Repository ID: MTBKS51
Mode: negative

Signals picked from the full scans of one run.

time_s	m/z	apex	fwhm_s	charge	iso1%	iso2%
343	160.842	8.3e0	5	-	-	-
343	822.291	7.1e0	5	-	-	-
343	931.276	5.1e0	4	-	-	-
343	102.947	2.6e1	9	-	-	-
343	837.313	2.2e1	8	-	-	-
343	767.384	5.1e0	7	-	-	-
344	543.165	5.0e1	6	-	-	-
344	183.014	1.2e1	4	-	-	-
344	850.987	4.1e0	2	-	-	-
345	718.050	1.2e1	3	-	-	-
345	205.048	1.1e1	3	-	-	-
345	180.897	8.1e0	4	-	-	-
345	799.207	4.1e0	3	-	-	-
345	587.161	3.2e1	6	-	-	-
345	577.151	2.6e1	6	-	-	-
345	730.036	9.1e0	5	-	-	-
346	726.053	1.7e1	4	-	-	-
346	174.832	1.4e1	4	-	-	-
346	162.981	9.1e0	7	-	-	-
346	118.990	7.1e0	6	-	-	-
346	687.266	6.1e0	4	-	-	-
346	780.271	4.1e0	5	-	-	-
346	223.061	5.3e1	5	-	-	-
346	691.097	4.6e1	6	-	-	-
346	172.835	1.8e1	7	-	-	-
346	779.307	1.4e1	7	-	-	-
346	554.085	9.0e0	5	-	-	-
347	737.102	3.5e1	5	-	-	-
347	613.146	1.9e1	5	-	-	-
347	134.871	9.6e0	3	-	-	-
347	717.098	1.9e1	5	-	-	-
347	112.988	5.1e0	4	-	-	-
347	708.135	5.0e0	4	-	-	-
347	820.288	4.1e0	3	-	-	-
348	170.834	2.1e1	4	-	-	-
348	629.254	1.3e1	5	-	-	-
348	100.937	6.1e0	3	-	-	-
348	114.935	5.1e0	4	-	-	-
349	512.201	9.5e0	5	-	-	-
349	955.343	5.1e0	6	-	-	-
350	554.094	1.9e1	6	-	-	-
350	183.012	1.8e1	6	-	-	-
350	960.296	4.1e0	6	-	-	-
351	162.837	1.3e1	5	-	-	-
351	707.255	7.1e0	4	-	-	-
351	555.121	8.1e0	5	-	-	-
352	465.113	1.5e1	4	-	-	-
352	427.170	1.2e1	6	-	-	-
352	134.985	1.2e1	7	-	-	-
352	559.301	6.1e0	5	-	-	-
352	577.149	4.7e0	4	-	-	-
353	159.868	8.1e0	5	-	-	-
354	160.840	1.0e1	5	-	-	-
354	114.935	7.6e0	4	-	-	-
354	352.858	6.1e0	4	-	-	-
354	125.872	1.9e1	10	-	-	-
354	807.283	6.1e0	5	-	-	-
354	129.865	6.1e0	4	-	-	-
354	730.053	5.1e0	4	-	-	-
355	512.215	1.3e1	3	-	-	-
355	123.901	6.1e0	4	-	-	-
355	611.152	5.1e0	5	-	-	-
355	591.157	4.2e1	4	-	-	-
356	809.328	4.3e1	4	1	43	-
356	521.329	2.9e1	7	-	-	-
356	491.125	1.6e1	3	-	-	-
356	183.016	1.2e1	4	-	-	-
356	184.859	5.1e0	5	-	-	-
356	829.326	4.1e0	4	-	-	-
357	168.839	2.2e1	4	-	-	-
357	134.872	1.1e1	6	-	-	-
358	115.920	1.5e1	8	-	-	-
358	100.934	7.1e0	4	-	-	-
359	1006.130	4.2e1	5	-	-	-
359	1008.147	1.2e1	4	-	-	-
359	229.025	5.1e0	6	-	-	-
359	953.229	4.9e1	4	-	-	-
359	547.025	4.8e1	3	-	-	-
359	170.834	2.7e1	9	-	-	-
359	117.929	1.7e1	19	-	-	-
359	538.029	1.6e1	4	-	-	-
359	152.895	1.4e1	7	-	-	-
359	1312.455	1.4e1	4	-	-	-
359	162.837	1.0e1	4	-	-	-
359	891.291	6.1e0	4	-	-	-
360	529.017	4.6e1	6	-	-	-
360	532.028	3.1e1	5	-	-	-
360	564.997	2.9e1	6	-	-	-
360	571.035	2.6e1	4	-	-	-
360	172.829	2.4e1	5	-	-	-
360	977.211	2.1e1	4	-	-	-
360	497.084	1.0e1	5	-	-	-
360	518.080	2.8e1	3	-	-	-
360	548.048	1.9e1	3	-	-	-
360	1004.132	7.3e0	5	-	-	-
361	1007.168	1.3e1	4	-	-	-
361	1011.148	9.2e0	4	-	-	-
361	371.119	2.9e1	4	-	-	-
361	125.875	1.4e1	3	-	-	-
361	562.076	1.0e1	5	-	-	-
361	145.935	6.6e0	7	-	-	-
362	428.108	2.9e1	7	-	-	-
362	578.024	2.6e1	3	-	-	-
362	534.048	1.9e1	7	-	-	-
362	677.115	1.3e1	4	-	-	-
362	495.108	4.3e1	7	-	-	-
362	162.982	1.0e1	7	-	-	-
363	134.986	1.1e1	4	-	-	-
363	173.867	7.1e0	3	-	-	-
363	168.841	1.7e1	5	-	-	-
365	571.281	4.1e0	3	-	-	-
365	197.815	9.1e0	5	-	-	-
366	183.014	1.4e1	7	-	-	-
366	178.980	7.8e0	5	-	-	-
366	160.895	5.1e0	4	-	-	-
366	519.320	2.0e1	12	-	-	-
366	133.014	7.1e0	3	-	-	-
366	114.933	6.1e0	3	-	-	-
367	125.874	1.9e1	6	-	-	-
367	146.942	1.2e1	4	-	-	-
368	225.112	2.2e1	4	-	-	-
368	494.097	2.0e1	3	-	-	-
369	101.939	8.1e0	3	-	-	-
369	561.322	1.5e1	2	-	-	-
369	141.866	7.1e0	7	-	-	-
370	118.998	5.4e0	5	-	-	-
370	690.111	1.0e1	5	-	-	-
370	905.275	5.1e0	4	-	-	-
371	172.831	2.3e1	14	-	-	-
371	789.243	1.6e1	4	-	-	-
371	839.294	8.1e0	4	-	-	-
371	793.305	1.0e1	3	-	-	-
372	551.173	1.3e1	5	-	-	-
372	852.296	6.1e0	4	-	-	-
372	853.320	3.2e1	3	-	-	-
372	823.302	2.7e1	4	-	-	-
372	162.841	1.3e1	6	-	-	-
372	677.135	1.2e1	7	-	-	-
372	163.864	7.9e0	6	-	-	-
373	521.326	1.7e1	6	-	-	-
373	123.905	1.1e1	5	-	-	-
373	565.340	8.1e0	4	-	-	-
373	662.283	5.1e0	4	-	-	-
374	129.867	5.1e0	5	-	-	-
374	160.839	1.6e1	3	-	-	-
374	132.867	4.1e0	4	-	-	-
375	103.922	1.4e1	3	-	-	-
375	174.875	8.1e0	8	-	-	-
375	691.072	9.1e0	5	-	-	-
375	217.857	6.6e0	5	-	-	-
375	709.387	5.1e0	5	-	-	-
376	134.986	1.2e1	6	-	-	-
376	981.362	4.7e0	5	-	-	-
376	519.314	4.3e1	6	1	31	-
376	134.866	7.1e0	2	-	-	-
377	137.008	4.6e1	50	-	-	-
377	593.185	1.2e1	5	-	-	-
377	170.835	2.7e1	15	-	-	-
377	561.325	1.2e1	3	-	-	-
377	101.942	9.1e0	7	-	-	-
378	168.833	1.7e1	5	-	-	-
378	146.940	1.5e1	9	-	-	-
379	125.873	2.8e1	5	-	-	-
379	162.837	1.5e1	3	-	-	-
379	102.949	2.8e1	12	-	-	-
379	207.829	6.1e0	6	-	-	-
380	118.994	5.1e0	4	-	-	-
381	117.928	1.5e1	7	-	-	-
381	134.898	9.1e0	6	-	-	-
381	939.351	7.1e0	7	-	-	-
381	631.249	4.1e0	5	-	-	-
381	640.108	3.5e1	4	-	-	-
381	172.829	2.7e1	4	-	-	-
381	136.867	1.0e1	5	-	-	-
381	804.318	8.1e0	5	-	-	-
381	123.905	7.1e0	4	-	-	-
383	179.108	2.2e1	4	-	-	-
383	174.829	1.4e1	7	-	-	-
383	642.114	1.3e1	3	-	-	-
383	128.928	5.1e0	2	-	-	-
383	438.032	1.4e1	6	-	-	-
383	215.865	6.1e0	5	-	-	-
384	851.349	6.1e0	4	-	-	-
384	125.875	2.3e1	5	-	-	-
384	146.942	1.2e1	5	-	-	-
384	127.871	1.2e1	4	-	-	-
384	195.808	8.1e0	4	-	-	-
385	168.837	1.9e1	11	-	-	-
385	469.766	6.1e0	4	-	-	-
385	519.311	2.8e1	9	-	-	-
385	206.968	1.2e1	3	-	-	-
385	835.309	6.4e0	5	-	-	-
386	661.275	3.4e1	7	-	-	-
386	645.255	2.2e1	4	-	-	-
386	178.980	9.8e0	3	-	-	-
387	751.389	5.1e0	4	-	-	-
387	183.015	1.2e1	6	-	-	-
387	178.859	9.6e0	6	-	-	-
388	134.987	7.1e0	12	-	-	-
388	180.867	6.1e0	5	-	-	-
388	170.832	3.0e1	3	-	-	-
389	172.834	3.0e1	4	-	-	-
389	115.920	1.9e1	12	-	-	-
389	103.921	1.1e1	4	-	-	-
389	101.945	8.1e0	4	-	-	-
389	138.870	5.1e0	8	-	-	-
389	123.903	6.1e0	6	-	-	-
390	174.875	8.1e0	5	-	-	-
390	161.840	4.1e0	4	-	-	-
390	678.285	2.1e1	3	-	-	-
390	117.930	1.1e1	3	-	-	-
390	563.349	6.1e0	3	-	-	-
391	623.183	2.1e1	4	-	-	-
391	172.829	1.9e1	2	-	-	-
391	170.834	3.0e1	11	-	-	-
391	585.308	5.1e0	4	-	-	-
392	206.974	1.3e1	8	-	-	-
392	835.319	9.0e0	3	-	-	-
392	174.882	6.1e0	5	-	-	-
392	173.868	1.2e1	6	-	-	-
393	118.991	6.1e0	7	-	-	-
393	705.226	4.1e0	5	-	-	-
393	262.863	1.1e1	3	-	-	-
394	603.334	2.3e1	4	-	-	-
394	663.275	1.8e1	4	1	28	-
394	747.209	1.2e1	6	-	-	-
394	225.116	8.1e0	4	-	-	-
395	117.928	1.2e1	3	-	-	-
395	675.258	1.1e1	3	-	-	-
395	123.900	7.6e0	9	-	-	-
395	101.945	7.1e0	6	-	-	-
395	136.904	5.1e0	3	-	-	-
396	172.835	2.6e1	9	-	-	-
396	127.868	1.9e1	11	-	-	-
396	127.873	2.0e1	5	-	-	-
396	160.844	1.5e1	4	-	-	-
396	103.920	1.3e1	4	-	-	-
396	700.187	1.1e1	6	-	-	-
396	677.279	9.1e0	4	-	-	-
397	168.835	1.9e1	6	-	-	-
397	162.840	1.6e1	4	-	-	-
397	199.806	7.1e0	6	-	-	-
397	145.935	9.1e0	5	-	-	-
397	182.861	8.1e0	3	-	-	-
397	187.862	6.1e0	3	-	-	-
398	168.839	2.1e1	5	-	-	-
398	114.938	8.5e0	3	-	-	-
398	180.861	7.5e0	8	-	-	-
399	125.875	2.6e1	9	-	-	-
400	102.947	2.3e1	3	-	-	-
400	490.128	1.3e1	3	-	-	-
401	444.136	2.3e1	4	-	-	-
401	163.862	1.1e1	5	-	-	-
401	544.326	5.1e0	4	-	-	-
401	146.941	1.3e1	6	-	-	-
401	521.330	5.1e0	4	-	-	-
401	199.855	4.1e0	3	-	-	-
402	207.923	5.1e0	4	-	-	-
402	115.920	2.0e1	15	-	-	-
403	162.982	1.3e1	3	-	-	-
403	136.899	9.3e0	5	-	-	-
403	141.874	6.7e0	3	-	-	-
403	168.834	2.7e1	5	-	-	-
403	162.838	1.5e1	4	-	-	-
403	146.932	8.1e0	4	-	-	-
404	114.934	7.6e0	5	-	-	-
404	207.835	6.1e0	5	-	-	-
405	123.903	8.1e0	6	-	-	-
405	170.833	3.6e1	9	-	-	-
405	603.335	1.9e1	2	-	-	-
405	174.829	1.6e1	8	-	-	-
405	178.976	1.1e1	3	-	-	-
405	262.854	8.1e0	5	-	-	-
406	197.805	1.9e1	3	-	-	-
406	157.873	7.7e0	4	-	-	-
406	112.985	7.1e0	4	-	-	-
406	218.863	9.2e0	5	-	-	-
406	176.826	8.4e0	8	-	-	-
406	118.992	8.1e0	7	-	-	-
407	125.874	2.8e1	4	-	-	-
407	172.828	2.4e1	4	-	-	-
407	180.863	1.1e1	7	-	-	-
407	159.872	1.1e1	11	-	-	-
408	444.133	5.3e1	5	1	25	-
408	675.259	1.1e1	8	-	-	-
408	134.986	1.0e1	5	-	-	-
409	174.878	1.1e1	8	-	-	-
409	170.837	2.8e1	4	-	-	-
409	603.333	8.1e0	5	-	-	-
410	145.925	9.1e0	4	-	-	-
410	103.921	1.6e1	7	-	-	-
410	132.872	4.6e0	2	-	-	-
411	125.873	3.0e1	6	-	-	-
411	183.016	9.6e0	4	-	-	-
411	154.900	4.1e0	5	-	-	-
412	172.833	3.5e1	4	-	-	-
412	195.862	5.1e0	4	-	-	-
413	195.814	1.8e1	4	-	-	-
413	545.323	8.1e0	3	-	-	-
413	136.902	7.1e0	4	-	-	-
413	134.982	9.1e0	6	-	-	-
414	168.840	2.1e1	6	-	-	-
414	605.355	5.2e0	4	-	-	-
414	126.884	4.1e0	3	-	-	-
414	197.812	1.9e1	8	-	-	-
414	117.928	1.5e1	7	-	-	-
414	163.868	8.5e0	3	-	-	-
414	114.937	8.3e0	4	-	-	-
414	123.908	8.1e0	4	-	-	-
414	324.765	5.1e0	4	-	-	-
415	162.838	1.9e1	3	-	-	-
415	103.917	9.2e0	5	-	-	-
415	145.929	9.1e0	13	-	-	-
416	127.873	1.9e1	12	-	-	-
416	100.938	8.9e0	5	-	-	-
416	135.898	7.1e0	4	-	-	-
416	125.876	3.0e1	5	-	-	-
416	172.831	2.6e1	12	-	-	-
416	162.981	1.2e1	6	-	-	-
417	168.835	2.3e1	9	-	-	-
417	136.875	1.0e1	6	-	-	-
417	134.879	1.3e1	4	-	-	-
418	137.008	4.1e1	12	-	-	-
418	134.986	7.1e0	10	-	-	-
418	112.984	4.5e0	3	-	-	-
419	115.918	2.0e1	7	-	-	-
419	177.842	7.1e0	3	-	-	-
419	122.895	7.1e0	6	-	-	-
420	184.864	6.1e0	4	-	-	-
420	160.842	2.5e1	7	-	-	-
420	101.935	1.2e1	4	-	-	-
421	163.857	1.2e1	8	-	-	-
421	170.834	3.6e1	16	-	-	-
422	143.866	8.1e0	6	-	-	-
422	135.896	4.1e0	5	-	-	-
423	197.809	2.6e1	6	-	-	-
423	153.873	5.6e0	10	-	-	-
423	137.007	3.4e1	10	-	-	-
423	168.837	2.2e1	5	-	-	-
423	103.917	1.5e1	7	-	-	-
423	123.898	8.1e0	7	-	-	-
423	425.098	6.1e0	3	-	-	-
423	118.942	4.1e0	5	-	-	-
424	178.871	6.1e0	3	-	-	-
424	492.089	5.1e0	5	-	-	-
424	272.790	5.1e0	4	-	-	-
424	159.871	9.4e0	2	-	-	-
425	134.874	1.4e1	6	-	-	-
425	164.887	4.1e0	5	-	-	-
426	168.840	2.6e1	5	-	-	-
426	122.896	9.8e0	3	-	-	-
426	263.874	6.1e0	5	-	-	-
427	172.835	2.4e1	3	-	-	-
427	197.812	2.2e1	5	-	-	-
427	174.881	5.8e0	4	-	-	-
427	125.871	2.9e1	5	-	-	-
427	102.948	2.3e1	9	-	-	-
428	115.923	2.3e1	9	-	-	-
428	141.869	1.1e1	4	-	-	-
428	117.926	1.7e1	4	-	-	-
429	170.833	3.7e1	4	-	-	-
429	127.869	2.3e1	14	-	-	-
429	146.936	1.2e1	10	-	-	-
429	126.881	6.1e0	3	-	-	-
429	122.891	7.1e0	6	-	-	-
429	217.855	5.1e0	4	-	-	-
430	164.834	1.5e1	2	-	-	-
430	159.876	1.1e1	5	-	-	-
430	168.836	2.9e1	3	-	-	-
430	129.872	5.1e0	3	-	-	-
430	429.791	4.1e0	4	-	-	-
431	469.782	4.1e0	8	-	-	-
431	101.932	7.1e0	4	-	-	-
432	172.833	3.4e1	5	-	-	-
432	199.801	1.5e1	6	-	-	-
432	159.872	1.4e1	7	-	-	-
432	199.853	1.0e1	5	-	-	-
432	195.811	2.3e1	5	-	-	-
432	180.859	9.1e0	6	-	-	-
432	134.892	6.6e0	8	-	-	-
432	126.882	6.1e0	5	-	-	-
432	144.882	4.4e0	10	-	-	-
433	137.006	3.4e1	8	-	-	-
433	183.017	8.1e0	4	-	-	-
433	114.932	6.1e0	5	-	-	-
433	157.868	5.1e0	6	-	-	-
434	162.842	2.7e1	7	-	-	-
434	675.270	1.8e1	5	-	-	-
435	127.870	2.4e1	7	-	-	-
435	117.928	1.7e1	4	-	-	-
435	101.939	7.0e0	6	-	-	-
436	103.919	1.5e1	5	-	-	-
437	161.862	1.7e1	6	-	-	-
437	270.861	6.1e0	5	-	-	-
437	156.885	4.1e0	5	-	-	-
437	143.864	9.1e0	8	-	-	-
437	138.909	4.1e0	5	-	-	-
438	141.865	1.0e1	6	-	-	-
438	123.901	9.1e0	5	-	-	-
438	129.869	6.1e0	4	-	-	-
